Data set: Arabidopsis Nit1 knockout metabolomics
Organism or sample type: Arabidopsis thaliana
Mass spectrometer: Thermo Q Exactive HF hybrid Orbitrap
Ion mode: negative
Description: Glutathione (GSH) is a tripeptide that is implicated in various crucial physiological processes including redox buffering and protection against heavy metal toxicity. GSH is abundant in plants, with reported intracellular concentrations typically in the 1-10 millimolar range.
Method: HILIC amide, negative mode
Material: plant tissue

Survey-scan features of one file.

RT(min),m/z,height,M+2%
1.65,285.019,2.7e5,-
1.66,134.864,3.4e6,-
1.67,180.923,4.5e5,-
1.67,124.039,3.1e5,-
1.67,108.934,2.5e5,-
1.68,137.035,2.2e6,-
1.68,136.862,2.2e6,-
1.68,159.065,1.4e6,-
1.68,196.025,1.2e6,-
1.68,169.833,6.9e5,-
1.68,98.906,6.3e5,-
1.68,73.028,5.9e5,-
1.68,167.836,5.9e5,-
1.68,232.764,5.4e5,-
1.68,155.873,5.3e5,-
1.68,234.761,4.4e5,-
1.68,171.831,3.3e5,-
1.68,230.766,3.1e5,-
1.68,138.859,3.0e5,-
1.68,157.871,2.8e5,-
1.68,182.921,2.8e5,-
1.68,123.901,2.5e5,-
1.68,178.017,2.4e5,-
1.70,175.024,2.3e6,1
1.70,84.950,7.1e5,-
1.71,267.028,9.2e5,35
1.71,294.047,3.4e5,-
1.71,93.045,3.1e5,-
1.72,71.013,6.6e5,-
1.72,211.988,4.9e5,-
1.72,288.055,2.4e5,-
1.73,165.030,3.2e5,-
1.74,207.051,1.5e6,-
1.74,152.034,2.4e5,-
1.76,100.932,2.0e6,-
1.76,103.039,1.7e6,-
1.76,297.138,9.4e5,5
1.76,144.922,5.9e5,-
1.76,115.920,5.0e5,-
1.76,171.011,4.6e5,-
1.76,179.055,3.1e5,-
1.77,320.078,1.1e6,-
1.77,260.057,5.3e5,-
1.77,199.804,3.8e5,-
1.77,383.074,3.8e5,-
1.77,356.055,3.4e5,30
1.77,89.023,3.3e5,-
1.77,173.045,2.4e5,-
1.78,61.987,3.9e6,-
1.79,389.125,3.4e5,-
1.80,111.008,3.1e5,-
1.81,159.029,7.3e5,-
1.81,171.065,3.1e5,-
1.82,323.135,3.3e5,-
1.83,91.002,1.7e6,-
1.83,127.003,4.4e5,-
1.84,237.061,3.0e6,2
1.84,227.033,2.5e6,33
1.85,159.029,1.6e6,-
1.85,223.036,9.2e5,-
1.85,197.807,7.5e5,-
1.85,195.810,6.0e5,-
1.85,111.008,5.7e5,-
1.85,142.998,4.2e5,-
1.85,141.018,3.8e5,-
1.85,257.819,3.7e5,-
1.85,591.173,3.3e5,10
1.85,241.072,2.8e5,-
1.86,191.055,1.5e6,-
1.86,99.008,6.3e5,-
1.86,208.985,6.0e5,-
1.86,255.822,4.1e5,-
1.86,89.023,3.4e5,-
1.86,110.974,3.0e5,-
1.86,110.957,2.9e5,-
1.88,162.838,4.8e5,-
1.88,197.022,4.7e5,-
1.88,116.927,4.4e5,-
1.88,89.023,3.5e5,-
1.88,255.028,2.4e5,-
1.89,161.045,7.6e5,-
1.89,128.958,3.0e5,-
1.90,175.024,2.5e6,-
1.91,110.975,1.5e6,-
1.91,165.018,6.0e5,-
1.91,551.178,2.5e5,-
1.91,132.867,1.5e6,-
1.91,166.050,3.0e5,-
1.92,183.006,3.6e6,32
1.92,147.029,3.5e6,1
1.92,299.090,2.4e5,-
1.93,193.035,3.5e6,1
1.94,187.860,7.1e5,-
1.94,162.939,6.4e5,-
1.94,189.857,4.6e5,-
1.95,415.198,5.0e5,-
1.95,309.119,1.8e6,-
1.95,214.880,1.5e6,31
1.98,210.025,2.0e6,-
1.98,294.047,9.3e5,-
1.98,432.188,6.7e5,-
1.98,236.005,6.6e5,-
1.98,248.922,4.7e5,-
1.98,134.894,4.2e5,-
1.98,221.874,4.2e5,-
1.98,324.057,3.7e5,-
1.98,223.872,3.1e5,-
1.98,345.046,2.8e5,-
1.99,326.109,2.9e6,2
1.99,364.115,2.7e6,-
1.99,301.119,1.4e6,-
1.99,63.991,1.2e6,-
2.00,161.913,1.2e6,-
2.02,254.015,4.4e5,-
2.02,460.074,3.1e5,-
2.04,145.050,1.1e6,-
2.05,852.259,1.7e6,-
2.05,191.019,4.6e5,-
2.08,463.146,2.0e6,-
2.08,360.094,9.1e5,-
2.08,151.006,5.8e5,-
2.08,61.726,2.4e5,-
2.09,482.142,9.0e5,-
2.09,155.873,3.3e5,-
2.09,362.073,1.4e6,-
2.11,481.140,3.5e6,-
2.11,432.188,3.4e6,-
2.12,242.899,2.6e5,-
2.12,147.029,7.7e5,-
2.14,161.913,3.2e6,-
2.14,239.092,6.9e5,-
2.16,415.100,3.8e6,-
2.16,430.172,1.8e6,-
2.16,306.011,4.9e5,-
2.18,213.078,3.3e5,-
2.18,99.008,2.7e5,-
2.19,147.029,1.7e6,-
2.20,431.192,2.5e6,-
2.20,112.048,4.9e5,-
2.20,446.131,3.8e5,-
2.22,383.073,5.3e5,-
2.22,112.045,8.9e5,-
2.22,329.088,7.1e5,-
2.22,163.881,4.0e5,-
2.23,186.905,3.9e6,-
2.23,159.886,2.8e6,-
2.23,248.893,2.4e6,-
2.23,188.903,1.7e6,-
2.23,161.884,1.5e6,-
2.23,250.892,1.2e6,-
2.23,359.078,9.9e5,-
2.23,89.023,5.7e5,-
2.23,587.246,4.2e5,-
2.23,132.867,3.7e5,-
2.23,303.887,3.7e5,-
2.24,415.198,3.1e5,-
2.25,124.983,1.3e6,-
2.25,299.892,2.8e5,-
2.26,508.110,7.9e5,-
2.28,420.151,2.5e6,-
2.28,84.008,7.5e5,-
2.28,410.167,6.8e5,-
2.28,174.040,2.5e6,-
2.28,87.007,1.3e6,-
2.28,446.167,7.6e5,-
2.28,164.937,4.7e5,-
2.30,449.113,5.0e5,-
2.31,237.036,1.5e6,-
2.31,326.109,1.1e6,-
2.33,448.110,2.0e6,-
2.33,364.115,3.6e5,-
2.35,396.105,3.9e6,-
2.38,164.937,3.6e5,-
2.39,304.079,3.7e6,-
2.40,62.587,1.3e6,-
2.40,412.082,4.1e5,-
2.43,446.167,5.5e5,-
2.43,61.590,2.5e5,-
2.44,481.140,7.0e5,-
2.44,424.136,5.5e5,-
2.45,173.008,4.0e5,-
2.48,274.120,4.0e6,-
2.49,286.897,4.3e5,-
2.49,62.588,8.7e5,-
2.51,359.078,5.2e5,-
2.51,197.906,4.4e5,-
2.52,175.024,1.2e6,-
2.52,429.064,8.1e5,-
2.52,62.587,1.6e6,-
2.53,432.155,2.5e5,-
2.55,449.186,3.9e6,-
2.55,346.078,2.6e6,-
2.55,182.045,1.2e6,-
2.55,173.008,5.6e5,-
2.55,61.395,1.6e6,-
2.55,62.399,5.7e5,-
2.57,450.188,9.9e5,-
2.57,415.100,8.0e5,-
2.57,426.072,5.2e5,-
2.57,63.992,2.9e5,-
2.58,241.892,2.7e5,-
2.59,247.892,5.3e5,-
2.61,242.899,4.6e5,-
2.61,61.590,2.7e5,-
2.63,420.151,1.1e6,-
2.63,432.188,2.4e6,-
2.63,336.057,1.4e6,-
2.63,164.937,5.5e5,-
2.63,241.892,3.0e5,-
2.63,258.048,2.8e5,-
2.64,195.052,2.8e6,-
2.64,303.887,6.7e5,-
2.65,200.019,7.4e5,-
2.65,100.932,6.6e5,-
2.66,182.045,8.3e5,-
2.66,62.388,3.1e5,-
2.66,131.034,2.7e5,-
2.67,61.396,1.2e6,-
2.69,425.069,3.5e6,-
2.69,241.910,2.7e6,-
2.69,362.073,2.1e6,-
2.69,263.016,1.7e6,-
2.69,188.903,1.0e6,-
2.69,116.927,7.6e5,-
2.69,110.975,7.2e5,-
2.69,162.913,7.1e5,-
2.70,265.912,1.2e6,-
2.70,446.167,1.2e6,-
2.71,286.897,2.4e5,-
2.72,396.105,1.3e6,-
2.72,248.894,6.1e5,-
2.73,61.590,3.0e5,-
2.73,282.902,6.5e5,-
2.74,62.991,2.7e6,-
2.77,305.088,2.7e5,-
2.78,62.587,1.9e6,-
2.79,254.015,6.1e5,-
2.79,173.925,2.9e5,-
2.79,324.057,2.6e6,-
2.79,240.902,1.8e6,-
2.79,115.919,5.8e5,-
2.79,193.910,2.5e5,-
2.80,62.388,3.4e5,-
2.84,336.057,1.4e6,-
2.84,286.897,5.3e5,-
2.85,352.053,8.1e5,-
2.87,337.129,3.1e5,-
2.87,269.907,1.6e6,-
2.87,103.919,1.3e6,-
2.87,303.887,8.0e5,-
2.87,217.035,7.8e5,-
2.87,426.072,6.5e5,-
2.87,200.020,6.2e5,-
2.88,213.916,1.5e6,-
2.88,197.906,6.9e5,-
2.90,61.590,4.4e5,-
2.90,215.092,3.2e5,-
2.91,290.063,8.3e5,-
2.91,62.588,1.8e6,-
2.94,61.395,2.0e6,-
2.95,408.042,5.9e5,-
2.96,385.114,2.6e6,-
2.96,112.027,1.8e6,-
2.96,362.073,1.2e6,-
2.96,345.047,1.0e6,-
2.96,112.030,8.9e5,-
2.96,63.992,4.0e5,-
2.96,61.420,2.9e5,-
2.96,464.105,2.9e5,-
3.01,448.278,3.0e5,-
3.02,450.198,3.6e6,-
3.02,241.911,3.0e6,-
3.05,212.075,1.2e6,-
3.05,287.041,3.4e5,-
3.05,582.184,8.6e5,-
3.06,241.892,3.2e5,-
3.07,61.395,2.0e6,-
3.08,128.034,2.7e6,-
3.08,415.049,7.6e5,-
3.08,200.020,3.1e5,-
3.08,195.052,8.5e5,-
3.08,116.927,3.7e5,-
3.10,269.907,2.6e6,-
3.10,560.275,1.7e6,-
3.10,303.887,1.3e6,-
3.10,229.081,7.9e5,-
3.10,115.920,6.0e5,-
3.15,303.887,1.0e6,-
3.16,211.024,3.1e6,-
3.16,240.036,1.8e6,-
3.17,282.902,1.1e6,-
3.17,203.019,1.0e6,-
3.18,248.894,2.8e5,-
3.19,124.983,3.1e6,-
3.19,61.395,2.2e6,-
3.19,62.587,2.2e6,-
3.19,265.912,1.1e6,-
3.19,144.922,2.7e5,-
3.20,415.049,2.6e6,-
3.20,470.131,6.6e5,-
3.20,464.178,3.2e5,-
3.20,407.135,3.1e5,-
3.22,91.002,3.3e5,-
3.26,269.907,1.8e6,-
3.26,303.887,1.0e6,-
3.26,182.045,6.7e5,-
3.26,254.015,3.8e5,-
3.27,164.937,7.0e5,-
3.27,162.913,3.7e5,-
3.28,115.920,2.7e5,-
3.29,263.892,4.0e5,-
3.30,450.199,3.7e6,-
3.30,219.106,3.9e5,-
3.31,61.579,7.3e5,-
3.32,282.103,2.3e6,-
3.32,230.013,1.8e6,-
3.35,239.903,1.6e6,-
3.37,345.046,1.3e6,-
3.38,188.903,6.4e5,-
3.38,112.030,6.2e5,-
3.38,62.399,7.4e5,-
3.39,408.042,9.0e5,-
3.39,417.087,7.5e5,-
3.40,247.947,3.7e6,-
3.40,240.902,2.5e6,-
3.40,269.907,2.1e6,-
3.40,385.114,1.9e6,-
3.40,186.905,1.6e6,-
3.40,265.912,9.8e5,-
3.40,112.027,9.8e5,-
3.40,353.085,3.3e5,-
3.40,247.892,6.9e5,-
3.41,61.395,2.3e6,-
3.41,62.588,2.2e6,-
3.42,197.906,1.1e6,-
3.42,116.927,9.1e5,-
3.44,416.084,3.2e6,-
3.44,213.916,2.8e6,-
3.44,182.045,1.2e6,-
3.44,451.071,1.1e6,-
3.45,103.919,1.9e6,-
3.46,193.910,5.1e5,-
3.46,223.036,3.7e5,-
3.47,61.420,2.9e5,-
3.49,62.588,2.3e6,-
3.50,61.395,2.2e6,-
3.50,303.887,1.5e6,-
3.50,162.913,1.0e6,-
3.50,115.920,8.7e5,-
3.50,149.912,7.8e5,-
3.52,388.089,3.8e5,-
3.52,62.588,1.7e6,-
3.52,291.090,1.4e6,-
3.52,282.902,3.9e5,-
3.53,154.014,3.7e6,-
3.53,181.994,3.6e6,-
3.53,133.991,1.8e6,-
3.53,426.068,1.4e6,-
3.53,281.070,1.4e6,-
3.53,122.975,1.2e6,-
3.53,451.071,1.1e6,-
3.53,238.072,1.1e6,-
3.53,145.013,7.4e5,-
3.53,240.000,6.6e5,-
3.53,76.771,4.7e5,-
3.53,310.105,2.6e5,-
3.54,815.500,1.5e6,-
3.54,200.020,1.1e6,-
3.54,743.488,7.7e5,-
3.55,100.003,2.1e6,-
3.55,100.932,1.8e6,-
3.55,115.003,1.3e6,-
3.55,582.184,2.4e5,-
3.55,263.016,1.6e6,-
3.55,281.099,6.4e5,-
3.55,216.876,6.2e5,-
3.55,248.922,4.7e5,-
3.55,117.018,4.2e5,-
3.55,133.013,3.6e5,-
3.55,136.891,3.3e5,-
3.55,105.018,3.0e5,-
3.55,270.048,2.6e5,-
3.55,451.203,2.5e5,-
3.56,385.114,2.3e6,-
3.56,214.880,2.2e6,-
3.56,100.932,1.9e6,-
3.56,397.147,6.4e5,-
3.56,231.932,6.4e5,-
3.56,218.103,5.1e5,-
3.56,224.827,3.8e5,-
3.56,222.830,3.7e5,-
3.56,464.177,3.0e5,-
3.56,422.131,2.8e5,-
3.56,168.886,2.7e5,-
3.56,295.104,2.5e5,-
3.57,99.008,2.9e5,-
3.59,741.473,6.2e5,-
3.59,101.023,4.2e5,-
3.59,421.164,3.9e5,-
3.59,133.050,3.7e5,-
